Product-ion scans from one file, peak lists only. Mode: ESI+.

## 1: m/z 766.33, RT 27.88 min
ProductMz	norm. int.
423.144	190
534.478	361
535.462	275
536.346	185
537.432	129
538.431	98
566.438	224
586.199	102
620.349	131
636.365	138
637.488	126
648.299	103
650.353	251
651.458	164
705.573	125
721.366	191
722.393	173
723.352	112
734.988	302
736.155	111
742.875	248
743.657	355
744.543	110
747.322	608
748.318	1000
749.355	421
756.340	359
757.110	101

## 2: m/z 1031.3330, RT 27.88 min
ProductMz	norm. int.
463.309	143
464.294	156
527.256	1000
528.360	836
595.604	110
694.082	105
707.533	135
708.561	426
709.563	339
786.536	143
787.554	359
788.497	292
801.568	145
802.557	168
803.411	134
870.338	112
918.549	290
919.728	124
932.832	164
933.793	136
959.521	122
961.556	115
972.413	272
988.526	141
1003.588	108
1013.668	190
1014.468	606
1015.387	443

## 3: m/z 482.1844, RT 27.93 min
ProductMz	norm. int.
200.114	96
301.158	106
312.346	103
319.299	445
320.193	106
326.404	113
352.419	115
366.297	136
367.392	113
368.327	172
369.337	143
381.439	85
382.455	142
383.260	150
410.389	146
411.275	115
418.930	115
420.142	126
421.380	170
422.454	115
437.408	289
438.286	295
445.211	175
446.273	148
463.264	1000
464.224	825
465.261	389
472.487	246

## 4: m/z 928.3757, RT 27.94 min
ProductMz	norm. int.
543.259	94
585.098	300
633.368	108
675.099	103
684.100	95
765.335	173
785.109	96
797.428	146
798.677	149
807.281	185
808.273	109
812.137	102
851.180	115
853.220	219
866.548	351
867.545	108
868.374	146
869.387	98
882.353	131
883.315	203
884.562	262
892.255	169
898.126	110
908.580	247
909.439	1000
910.450	564
911.412	327
917.803	137

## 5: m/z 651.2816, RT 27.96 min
ProductMz	norm. int.
406.068	214
407.162	95
422.278	96
429.138	95
436.485	122
488.301	112
500.187	93
504.362	114
519.211	106
521.363	107
522.480	168
531.405	158
534.362	93
535.270	165
536.250	102
537.182	151
551.367	150
561.425	99
590.129	132
591.327	111
606.374	247
607.529	153
608.370	126
614.419	102
632.293	1000
633.351	831
634.451	273
641.051	117

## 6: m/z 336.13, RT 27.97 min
ProductMz	norm. int.
173.158	122
234.161	125
237.185	169
246.929	165
249.275	167
250.855	135
255.037	262
255.994	139
257.205	140
264.164	266
266.197	264
275.205	405
276.243	311
279.245	128
289.130	129
289.990	351
291.190	275
292.239	430
293.178	252
294.181	265
305.244	244
306.249	426
307.102	222
308.244	280
317.323	1000
318.252	851
319.253	767
320.266	165

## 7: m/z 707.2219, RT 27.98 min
ProductMz	norm. int.
365.144	1000
366.165	926
367.259	50
423.168	58
482.875	39
528.277	37
546.357	38
561.311	36
574.863	34
579.447	66
580.315	39
581.532	36
588.136	63
589.201	43
590.212	47
592.462	38
593.365	58
594.432	46
647.455	41
648.286	63
649.265	51
664.200	106
665.227	38
672.326	44
689.604	51
690.365	235
691.312	210
692.276	81

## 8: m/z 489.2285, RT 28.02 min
ProductMz	norm. int.
262.166	104
276.075	146
323.206	119
326.261	253
341.292	169
342.272	118
356.321	119
357.255	176
360.318	231
361.344	104
368.372	183
371.135	160
373.258	148
374.439	144
375.341	119
376.273	107
398.415	140
399.279	234
428.274	168
429.156	151
444.268	266
445.394	234
453.357	138
458.242	108
470.281	1000
471.274	821
472.319	218
479.548	146

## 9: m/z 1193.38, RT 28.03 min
ProductMz	norm. int.
688.050	120
689.289	1000
850.229	83
867.554	75
868.318	147
869.137	120
1011.375	70
1012.339	198
1013.496	103
1014.484	56
1029.191	83
1030.292	607
1031.334	360
1032.325	110
1072.487	65
1074.726	63
1103.058	55
1131.719	168
1132.352	783
1133.304	599
1134.406	151
1147.464	76
1148.536	70
1149.395	88
1152.306	57
1174.422	224
1175.425	153
1176.581	95

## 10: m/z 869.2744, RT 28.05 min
ProductMz	norm. int.
527.284	581
528.270	1000
656.343	60
697.185	60
698.596	75
708.319	71
715.608	61
723.331	76
724.334	78
739.414	66
741.377	61
742.406	86
750.192	58
751.324	129
754.542	93
755.519	131
756.390	148
808.642	70
810.307	93
811.368	70
826.387	157
827.331	117
835.326	95
851.424	192
852.411	739
853.390	599
854.311	198
862.036	87

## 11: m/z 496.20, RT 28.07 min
ProductMz	norm. int.
214.134	251
326.235	195
334.336	239
335.214	298
365.279	248
368.373	153
369.347	148
376.038	789
377.246	273
382.217	224
397.210	177
398.215	152
406.253	190
423.225	172
425.448	156
435.332	262
436.057	558
437.127	291
438.198	158
451.226	300
452.403	342
453.334	148
466.330	201
467.225	169
477.224	385
478.193	877
479.247	1000
480.324	305

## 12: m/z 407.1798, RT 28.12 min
ProductMz	norm. int.
175.168	21
180.073	30
215.181	76
227.175	24
232.167	98
233.240	50
250.213	187
276.221	24
287.080	26
288.267	32
289.215	63
290.279	24
330.295	21
347.183	68
348.141	72
362.297	20
363.174	23
370.311	21
371.256	71
372.210	223
376.205	24
388.281	134
389.220	176
390.203	1000
391.298	78

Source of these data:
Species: Bacillus
Acquired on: LTQ FT
Study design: Bacterial colonies of many Bacillus and Pseudomonas strains were analysed by nanoDESI MS/MS to build a molecular network of their metabolites. The design compares strains across two genera without treatments.
Method: nanoDESI LTQ FT
Material: bacterial colony
Study: MS/MS networking guided analysis of molecule and gene cluster families - Figure 1
